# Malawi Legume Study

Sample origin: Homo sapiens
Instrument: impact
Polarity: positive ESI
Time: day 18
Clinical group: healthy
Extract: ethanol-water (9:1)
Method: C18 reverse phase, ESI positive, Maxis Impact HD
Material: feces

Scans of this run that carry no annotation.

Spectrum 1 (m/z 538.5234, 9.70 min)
Mz = 185.8849 int = 4
Mz = 200.9507 int = 16
Mz = 233.0193 int = 4
Mz = 252.2681 int = 9
Mz = 263.2312 int = 4
Mz = 264.2693 int = 100
Mz = 265.2697 int = 25
Mz = 270.9807 int = 5
Mz = 282.2766 int = 23
Mz = 283.2779 int = 8
Mz = 299.3011 int = 6
Mz = 310.9789 int = 4
Mz = 336.9283 int = 9
Mz = 404.9197 int = 8
Mz = 444.3875 int = 4
Mz = 492.9662 int = 5
Mz = 502.4892 int = 8
Mz = 520.5117 int = 87
Mz = 521.5120 int = 32
Mz = 522.5211 int = 9
Mz = 535.3373 int = 5
Mz = 536.5590 int = 4

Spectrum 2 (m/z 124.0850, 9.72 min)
Mz = 83.0650 int = 3
Mz = 107.0611 int = 1
Mz = 124.0872 int = 100

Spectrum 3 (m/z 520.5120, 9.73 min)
Mz = 148.0677 int = 6
Mz = 216.9247 int = 7
Mz = 218.9207 int = 6
Mz = 226.9495 int = 7
Mz = 236.2359 int = 6
Mz = 247.2444 int = 5
Mz = 252.2679 int = 11
Mz = 253.1100 int = 3
Mz = 253.2709 int = 5
Mz = 264.2674 int = 100
Mz = 265.2702 int = 26
Mz = 270.3111 int = 6
Mz = 282.2721 int = 11
Mz = 283.2841 int = 6
Mz = 330.1706 int = 4
Mz = 422.9896 int = 4
Mz = 490.5045 int = 8
Mz = 500.3810 int = 4
Mz = 502.4944 int = 16
Mz = 503.5147 int = 7
Mz = 518.3356 int = 8
Mz = 520.5114 int = 42

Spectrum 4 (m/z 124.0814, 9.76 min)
Mz = 83.0628 int = 100
Mz = 84.0466 int = 21
Mz = 84.0627 int = 38

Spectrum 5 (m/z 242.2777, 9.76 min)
Mz = 85.0882 int = 60
Mz = 85.1067 int = 100
Mz = 97.0404 int = 66
Mz = 107.9696 int = 94
Mz = 131.0390 int = 54
Mz = 158.9663 int = 46
Mz = 169.1898 int = 57
Mz = 172.9837 int = 77
Mz = 185.0962 int = 54

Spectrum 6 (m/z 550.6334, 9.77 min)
Mz = 90.9769 int = 1
Mz = 125.0744 int = 2
Mz = 134.0662 int = 2
Mz = 190.9536 int = 3
Mz = 193.0337 int = 1
Mz = 216.8955 int = 2
Mz = 216.9217 int = 5
Mz = 226.9444 int = 2
Mz = 242.9184 int = 2
Mz = 243.9374 int = 4
Mz = 296.3314 int = 3
Mz = 298.3398 int = 2
Mz = 299.3556 int = 2
Mz = 322.0169 int = 2
Mz = 343.2365 int = 2
Mz = 345.2342 int = 2
Mz = 381.0679 int = 2
Mz = 495.9081 int = 2
Mz = 525.4332 int = 2
Mz = 527.9442 int = 2
Mz = 530.3408 int = 2
Mz = 550.6303 int = 100

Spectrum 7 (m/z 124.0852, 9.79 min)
Mz = 82.0675 int = 1
Mz = 124.0868 int = 100

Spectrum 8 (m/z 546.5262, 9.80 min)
Mz = 83.0628 int = 54
Mz = 95.0885 int = 51
Mz = 195.9611 int = 73
Mz = 226.9563 int = 63
Mz = 252.2704 int = 66
Mz = 264.2619 int = 63
Mz = 274.0317 int = 56
Mz = 274.9624 int = 51
Mz = 287.1550 int = 61
Mz = 296.3301 int = 56
Mz = 298.3392 int = 100
Mz = 318.9951 int = 54
Mz = 342.8733 int = 95
Mz = 343.2217 int = 71
Mz = 345.2426 int = 56
Mz = 346.2302 int = 66
Mz = 378.9945 int = 66
Mz = 408.9876 int = 59
Mz = 477.1797 int = 56
Mz = 498.7812 int = 59
Mz = 501.3456 int = 85
Mz = 509.1689 int = 71

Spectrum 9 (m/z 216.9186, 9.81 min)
Mz = 80.9465 int = 100
Mz = 90.9761 int = 50
Mz = 133.0991 int = 25
Mz = 135.0697 int = 26
Mz = 157.0262 int = 21
Mz = 175.1153 int = 16
Mz = 177.0346 int = 21
Mz = 215.1161 int = 15

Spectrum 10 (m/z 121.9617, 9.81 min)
Mz = 121.0826 int = 6
Mz = 121.9302 int = 7
Mz = 121.9653 int = 100
Mz = 122.0719 int = 7
Mz = 122.0959 int = 15

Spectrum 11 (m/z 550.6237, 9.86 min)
Mz = 80.9512 int = 1
Mz = 123.0509 int = 2
Mz = 158.9680 int = 2
Mz = 185.8877 int = 2
Mz = 200.9513 int = 2
Mz = 211.0494 int = 1
Mz = 216.9132 int = 2
Mz = 226.9490 int = 4
Mz = 243.9451 int = 2
Mz = 254.9799 int = 1
Mz = 256.9616 int = 3
Mz = 262.1599 int = 2
Mz = 286.9761 int = 2
Mz = 297.3377 int = 1
Mz = 298.3477 int = 6
Mz = 299.3549 int = 3
Mz = 344.7593 int = 1
Mz = 382.9882 int = 1
Mz = 395.1082 int = 1
Mz = 425.0029 int = 2
Mz = 547.3712 int = 2
Mz = 550.6295 int = 100

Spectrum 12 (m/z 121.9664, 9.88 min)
Mz = 120.9777 int = 7
Mz = 121.9656 int = 100
Mz = 122.0699 int = 14
Mz = 122.0964 int = 20

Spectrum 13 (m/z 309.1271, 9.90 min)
Mz = 80.0246 int = 4
Mz = 82.9427 int = 6
Mz = 90.9792 int = 12
Mz = 106.9491 int = 6
Mz = 107.9668 int = 5
Mz = 125.1345 int = 6
Mz = 135.1150 int = 5
Mz = 149.1349 int = 8
Mz = 158.9625 int = 5
Mz = 172.9805 int = 11
Mz = 175.0318 int = 4
Mz = 201.1205 int = 4
Mz = 205.1333 int = 6
Mz = 227.0195 int = 5
Mz = 234.1930 int = 4
Mz = 237.1026 int = 3
Mz = 238.9895 int = 4
Mz = 248.0979 int = 5
Mz = 286.0240 int = 5
Mz = 298.3091 int = 4
Mz = 307.1653 int = 5
Mz = 309.1317 int = 100

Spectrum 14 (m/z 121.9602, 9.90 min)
Mz = 121.9398 int = 5
Mz = 121.9660 int = 100
Mz = 122.0677 int = 6
Mz = 122.0970 int = 4

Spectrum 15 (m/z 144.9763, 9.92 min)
Mz = 121.9431 int = 3
Mz = 121.9661 int = 100
Mz = 122.9673 int = 2
Mz = 123.9654 int = 6
Mz = 131.9612 int = 12

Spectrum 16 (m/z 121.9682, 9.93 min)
Mz = 98.9510 int = 8
Mz = 121.9651 int = 100

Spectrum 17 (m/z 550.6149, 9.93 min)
Mz = 200.9560 int = 12
Mz = 206.8902 int = 16
Mz = 216.9215 int = 25
Mz = 226.9524 int = 42
Mz = 234.9761 int = 13
Mz = 262.9246 int = 17
Mz = 264.2753 int = 14
Mz = 282.3080 int = 12
Mz = 298.3482 int = 100
Mz = 320.8508 int = 12
Mz = 337.1033 int = 15
Mz = 345.2372 int = 12
Mz = 354.8819 int = 12
Mz = 380.9960 int = 12
Mz = 413.3029 int = 16
Mz = 464.0884 int = 13
Mz = 485.2281 int = 12
Mz = 491.5247 int = 17
Mz = 534.5105 int = 12
Mz = 544.4732 int = 13
Mz = 548.0449 int = 14
Mz = 548.6174 int = 12

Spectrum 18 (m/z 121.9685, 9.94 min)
Mz = 100.9494 int = 7
Mz = 107.0672 int = 7
Mz = 121.9647 int = 100

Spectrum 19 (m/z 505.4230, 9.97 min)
Mz = 168.9991 int = 5
Mz = 184.8852 int = 10
Mz = 185.8925 int = 5
Mz = 192.1061 int = 5
Mz = 216.9153 int = 7
Mz = 218.9395 int = 4
Mz = 249.1738 int = 4
Mz = 252.8842 int = 8
Mz = 265.2669 int = 5
Mz = 274.0018 int = 7
Mz = 276.9886 int = 5
Mz = 298.9939 int = 5
Mz = 359.2007 int = 4
Mz = 366.9629 int = 4
Mz = 368.9996 int = 4
Mz = 437.1888 int = 6
Mz = 441.1530 int = 6
Mz = 503.0946 int = 6
Mz = 503.2680 int = 13
Mz = 503.3227 int = 7
Mz = 503.4581 int = 5
Mz = 505.4267 int = 100

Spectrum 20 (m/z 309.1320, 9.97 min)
Mz = 80.9489 int = 5
Mz = 90.9743 int = 11
Mz = 106.9508 int = 5
Mz = 113.0668 int = 12
Mz = 170.1568 int = 6
Mz = 173.0840 int = 5
Mz = 213.9767 int = 5
Mz = 232.9036 int = 5
Mz = 241.9747 int = 6
Mz = 243.9495 int = 9
Mz = 251.0851 int = 6
Mz = 263.9488 int = 5
Mz = 269.2874 int = 6
Mz = 307.1607 int = 6
Mz = 309.1313 int = 100

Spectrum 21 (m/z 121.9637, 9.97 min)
Mz = 82.0735 int = 7
Mz = 121.9664 int = 100

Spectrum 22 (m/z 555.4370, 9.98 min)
Mz = 134.9998 int = 10
Mz = 158.9627 int = 22
Mz = 226.9414 int = 10
Mz = 252.8736 int = 10
Mz = 273.1815 int = 35
Mz = 299.1967 int = 20
Mz = 300.3493 int = 11
Mz = 303.8054 int = 9
Mz = 305.9967 int = 8
Mz = 327.2271 int = 16
Mz = 350.9605 int = 10
Mz = 354.9019 int = 12
Mz = 362.9249 int = 10
Mz = 486.9752 int = 10
Mz = 518.3512 int = 9
Mz = 551.6325 int = 11
Mz = 552.5223 int = 9
Mz = 552.6246 int = 29
Mz = 553.3433 int = 28
Mz = 553.6382 int = 9
Mz = 553.8443 int = 31
Mz = 555.4323 int = 100

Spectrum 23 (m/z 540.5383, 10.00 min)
Mz = 95.0840 int = 11
Mz = 97.0676 int = 7
Mz = 158.9620 int = 9
Mz = 200.9496 int = 9
Mz = 226.9457 int = 12
Mz = 237.2229 int = 8
Mz = 256.2661 int = 34
Mz = 266.2897 int = 9
Mz = 284.2963 int = 47
Mz = 287.3113 int = 6
Mz = 302.3055 int = 12
Mz = 336.9336 int = 12
Mz = 404.9286 int = 9
Mz = 414.9815 int = 6
Mz = 472.8967 int = 7
Mz = 505.4951 int = 7
Mz = 522.5266 int = 74
Mz = 523.5330 int = 26
Mz = 524.5422 int = 8
Mz = 537.5320 int = 8
Mz = 538.8509 int = 6
Mz = 540.5356 int = 100

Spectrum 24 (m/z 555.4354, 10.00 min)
Mz = 80.9487 int = 8
Mz = 91.0541 int = 7
Mz = 209.0716 int = 7
Mz = 216.9189 int = 10
Mz = 220.9550 int = 8
Mz = 226.9510 int = 23
Mz = 273.1808 int = 32
Mz = 275.1738 int = 8
Mz = 280.9946 int = 9
Mz = 299.3346 int = 11
Mz = 327.2253 int = 43
Mz = 345.2405 int = 8
Mz = 355.0898 int = 8
Mz = 480.2649 int = 9
Mz = 501.3099 int = 7
Mz = 510.5508 int = 7
Mz = 551.6017 int = 8
Mz = 552.6382 int = 22
Mz = 553.3268 int = 11
Mz = 553.6227 int = 12
Mz = 553.8455 int = 11
Mz = 555.4386 int = 100

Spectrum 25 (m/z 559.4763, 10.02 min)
Mz = 90.9789 int = 57
Mz = 115.0772 int = 35
Mz = 132.9630 int = 46
Mz = 149.0553 int = 35
Mz = 158.9653 int = 96
Mz = 179.1399 int = 32
Mz = 215.0385 int = 32
Mz = 216.9195 int = 58
Mz = 226.9463 int = 100
Mz = 237.1111 int = 35
Mz = 240.9932 int = 69
Mz = 385.1738 int = 42
Mz = 415.3172 int = 36
Mz = 420.8613 int = 31
Mz = 421.2376 int = 56
Mz = 457.2746 int = 39
Mz = 492.9609 int = 54
Mz = 515.3285 int = 47
Mz = 556.4213 int = 87
Mz = 557.3865 int = 42
Mz = 557.4423 int = 71
Mz = 557.4975 int = 94

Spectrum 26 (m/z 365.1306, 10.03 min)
Mz = 87.9764 int = 4
Mz = 90.9767 int = 54
Mz = 129.9855 int = 7
Mz = 158.9651 int = 40
Mz = 180.0206 int = 4
Mz = 182.0502 int = 4
Mz = 219.0888 int = 4
Mz = 226.9502 int = 42
Mz = 252.8680 int = 4
Mz = 258.9736 int = 6
Mz = 282.9847 int = 7
Mz = 295.1197 int = 4
Mz = 299.0716 int = 4
Mz = 321.2074 int = 6
Mz = 363.1844 int = 16
Mz = 363.2623 int = 7
Mz = 365.1337 int = 100

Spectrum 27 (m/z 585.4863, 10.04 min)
Mz = 99.0471 int = 28
Mz = 107.1445 int = 20
Mz = 215.0526 int = 27
Mz = 217.0792 int = 23
Mz = 226.9495 int = 30
Mz = 227.0064 int = 23
Mz = 286.9822 int = 20
Mz = 310.8872 int = 17
Mz = 329.2334 int = 25
Mz = 347.1568 int = 20
Mz = 347.9119 int = 20
Mz = 394.0096 int = 20
Mz = 446.8560 int = 21
Mz = 546.9652 int = 28
Mz = 563.5517 int = 27
Mz = 581.8899 int = 18
Mz = 582.3721 int = 71
Mz = 583.2188 int = 23
Mz = 583.2587 int = 18
Mz = 583.3477 int = 20
Mz = 583.4080 int = 31
Mz = 585.4943 int = 100

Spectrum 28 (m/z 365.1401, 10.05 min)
Mz = 90.9772 int = 33
Mz = 91.0507 int = 6
Mz = 124.0496 int = 6
Mz = 136.0614 int = 12
Mz = 158.9635 int = 59
Mz = 159.9673 int = 9
Mz = 216.8610 int = 7
Mz = 226.9524 int = 42
Mz = 228.9472 int = 8
Mz = 296.9565 int = 7
Mz = 296.9995 int = 7
Mz = 309.0749 int = 8
Mz = 309.6914 int = 12
Mz = 335.1599 int = 11
Mz = 362.3184 int = 6
Mz = 363.1378 int = 5
Mz = 365.1361 int = 100

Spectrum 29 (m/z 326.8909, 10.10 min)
Mz = 90.9570 int = 2
Mz = 90.9773 int = 100
Mz = 100.0742 int = 2
Mz = 147.0022 int = 2
Mz = 157.0230 int = 3
Mz = 158.9632 int = 29
Mz = 159.9690 int = 6
Mz = 189.0462 int = 3
Mz = 190.8993 int = 7
Mz = 192.8692 int = 2
Mz = 208.9790 int = 3
Mz = 213.0104 int = 4
Mz = 215.8853 int = 3
Mz = 229.1215 int = 3
Mz = 233.8938 int = 3
Mz = 261.9077 int = 10
Mz = 263.8639 int = 2
Mz = 284.9017 int = 2

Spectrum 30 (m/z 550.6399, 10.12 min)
Mz = 108.9793 int = 15
Mz = 158.9662 int = 19
Mz = 175.0342 int = 10
Mz = 177.0095 int = 10
Mz = 190.9947 int = 11
Mz = 195.9664 int = 19
Mz = 218.0483 int = 10
Mz = 226.9540 int = 16
Mz = 256.9512 int = 14
Mz = 261.1667 int = 12
Mz = 269.1380 int = 15
Mz = 296.3319 int = 20
Mz = 298.3499 int = 100
Mz = 298.7029 int = 14
Mz = 369.8487 int = 13
Mz = 397.0128 int = 11
Mz = 415.0027 int = 11
Mz = 421.8622 int = 12
Mz = 507.3575 int = 18
Mz = 536.9362 int = 23
Mz = 547.3387 int = 12
Mz = 548.6317 int = 14

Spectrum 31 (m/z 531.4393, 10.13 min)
Mz = 90.9768 int = 48
Mz = 107.0593 int = 5
Mz = 158.9627 int = 46
Mz = 169.8551 int = 4
Mz = 174.9500 int = 5
Mz = 184.8840 int = 6
Mz = 200.9484 int = 7
Mz = 226.9517 int = 100
Mz = 228.9452 int = 6
Mz = 297.1954 int = 5
Mz = 329.0078 int = 5
Mz = 331.2796 int = 6
Mz = 352.7879 int = 6
Mz = 360.0576 int = 5
Mz = 392.8876 int = 5
Mz = 398.9917 int = 5
Mz = 461.0366 int = 7
Mz = 462.9118 int = 6
Mz = 487.1307 int = 5
Mz = 491.2728 int = 5
Mz = 529.3578 int = 6
Mz = 531.4352 int = 53

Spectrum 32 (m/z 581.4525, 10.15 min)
Mz = 223.9506 int = 7
Mz = 226.9515 int = 12
Mz = 242.9250 int = 9
Mz = 254.9604 int = 7
Mz = 267.8980 int = 7
Mz = 297.2796 int = 7
Mz = 301.1985 int = 16
Mz = 302.2263 int = 7
Mz = 319.1590 int = 9
Mz = 325.2104 int = 29
Mz = 326.2005 int = 14
Mz = 331.9449 int = 7
Mz = 416.9939 int = 8
Mz = 512.9878 int = 10
Mz = 514.9702 int = 9
Mz = 562.9824 int = 9
Mz = 578.4419 int = 9
Mz = 578.6771 int = 15
Mz = 578.9968 int = 9
Mz = 579.3774 int = 9
Mz = 579.6442 int = 7
Mz = 581.4490 int = 100

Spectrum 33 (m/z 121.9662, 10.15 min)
Mz = 121.0754 int = 3
Mz = 121.9266 int = 4
Mz = 121.9663 int = 100
Mz = 122.0718 int = 6
Mz = 122.0958 int = 16

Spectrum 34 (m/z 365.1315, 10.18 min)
Mz = 80.9463 int = 5
Mz = 90.9760 int = 60
Mz = 125.0598 int = 6
Mz = 137.1303 int = 8
Mz = 154.2023 int = 11
Mz = 154.9865 int = 6
Mz = 158.9644 int = 85
Mz = 159.9628 int = 11
Mz = 162.9951 int = 9
Mz = 182.9610 int = 7
Mz = 184.8882 int = 5
Mz = 226.9503 int = 54
Mz = 227.9645 int = 8
Mz = 232.0592 int = 6
Mz = 243.0999 int = 7
Mz = 251.1253 int = 5
Mz = 306.0050 int = 5
Mz = 313.1070 int = 6
Mz = 317.1447 int = 6
Mz = 322.9724 int = 5
Mz = 345.1285 int = 6
Mz = 365.1333 int = 100

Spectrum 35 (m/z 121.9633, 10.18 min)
Mz = 121.9452 int = 4
Mz = 121.9661 int = 100
Mz = 122.0256 int = 4
Mz = 122.0964 int = 7

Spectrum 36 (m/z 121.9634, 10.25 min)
Mz = 120.9879 int = 4
Mz = 121.9663 int = 100
Mz = 122.0603 int = 4
Mz = 122.0972 int = 30

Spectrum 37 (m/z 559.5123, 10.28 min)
Mz = 90.9782 int = 28
Mz = 158.9723 int = 8
Mz = 216.9188 int = 6
Mz = 226.9475 int = 24
Mz = 233.0251 int = 7
Mz = 283.0747 int = 5
Mz = 284.9617 int = 5
Mz = 286.9905 int = 5
Mz = 301.0018 int = 5
Mz = 323.0239 int = 5
Mz = 349.2332 int = 5
Mz = 352.9029 int = 9
Mz = 353.9177 int = 6
Mz = 365.0040 int = 6
Mz = 416.4454 int = 5
Mz = 502.2708 int = 5
Mz = 513.1893 int = 5
Mz = 513.9954 int = 6
Mz = 537.6790 int = 5
Mz = 556.5483 int = 5
Mz = 557.5130 int = 7
Mz = 559.5164 int = 100

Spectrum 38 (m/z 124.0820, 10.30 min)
Mz = 83.0628 int = 100
Mz = 122.0728 int = 54

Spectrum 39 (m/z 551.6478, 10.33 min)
Mz = 128.9562 int = 13
Mz = 158.9615 int = 36
Mz = 159.1133 int = 15
Mz = 176.1118 int = 14
Mz = 216.9215 int = 17
Mz = 217.0441 int = 12
Mz = 218.9173 int = 14
Mz = 226.9538 int = 46
Mz = 259.0031 int = 14
Mz = 271.0882 int = 12
Mz = 296.3339 int = 19
Mz = 298.3447 int = 100
Mz = 299.3358 int = 18
Mz = 344.9418 int = 12
Mz = 362.2517 int = 12
Mz = 414.0248 int = 14
Mz = 419.9438 int = 12
Mz = 457.0699 int = 12
Mz = 464.7228 int = 15
Mz = 481.0627 int = 12
Mz = 530.8348 int = 13
Mz = 548.6098 int = 20

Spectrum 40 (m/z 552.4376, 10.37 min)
Mz = 80.9476 int = 2
Mz = 298.3459 int = 11
Mz = 300.3459 int = 2
Mz = 336.2531 int = 2
Mz = 351.1805 int = 2
Mz = 399.8966 int = 2
Mz = 472.3671 int = 5
Mz = 550.6285 int = 100

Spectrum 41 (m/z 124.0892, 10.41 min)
Mz = 83.0599 int = 2
Mz = 84.0909 int = 2
Mz = 107.0635 int = 2
Mz = 124.0872 int = 100

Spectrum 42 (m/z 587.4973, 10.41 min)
Mz = 80.9480 int = 6
Mz = 177.0537 int = 5
Mz = 185.8884 int = 7
Mz = 195.9709 int = 8
Mz = 216.9294 int = 7
Mz = 226.9590 int = 10
Mz = 228.9541 int = 7
Mz = 263.9575 int = 5
Mz = 265.9575 int = 6
Mz = 274.0958 int = 5
Mz = 303.2413 int = 6
Mz = 305.2377 int = 5
Mz = 340.8950 int = 5
Mz = 352.8960 int = 8
Mz = 379.9723 int = 5
Mz = 385.0663 int = 6
Mz = 448.9892 int = 5
Mz = 454.9772 int = 8
Mz = 518.9766 int = 6
Mz = 548.0081 int = 6
Mz = 585.3677 int = 7
Mz = 587.4975 int = 100

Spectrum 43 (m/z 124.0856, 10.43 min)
Mz = 83.0428 int = 1
Mz = 83.0609 int = 3
Mz = 107.0593 int = 1
Mz = 124.0867 int = 100

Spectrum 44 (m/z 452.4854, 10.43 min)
Mz = 82.9445 int = 8
Mz = 90.9772 int = 12
Mz = 158.9598 int = 25
Mz = 187.0368 int = 8
Mz = 205.0443 int = 6
Mz = 226.9560 int = 6
Mz = 244.1719 int = 8
Mz = 256.0546 int = 7
Mz = 284.2947 int = 7
Mz = 295.1499 int = 6
Mz = 318.9834 int = 5
Mz = 337.0041 int = 6
Mz = 383.0143 int = 11
Mz = 384.9910 int = 8
Mz = 387.0170 int = 6
Mz = 387.2091 int = 6
Mz = 405.0100 int = 8
Mz = 452.4813 int = 100

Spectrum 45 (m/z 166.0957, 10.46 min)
Mz = 107.0126 int = 7
Mz = 107.0602 int = 11
Mz = 123.9997 int = 5
Mz = 124.0894 int = 50
Mz = 125.0882 int = 27
Mz = 147.9305 int = 6
Mz = 148.0902 int = 16
Mz = 149.0933 int = 10
Mz = 166.0995 int = 100
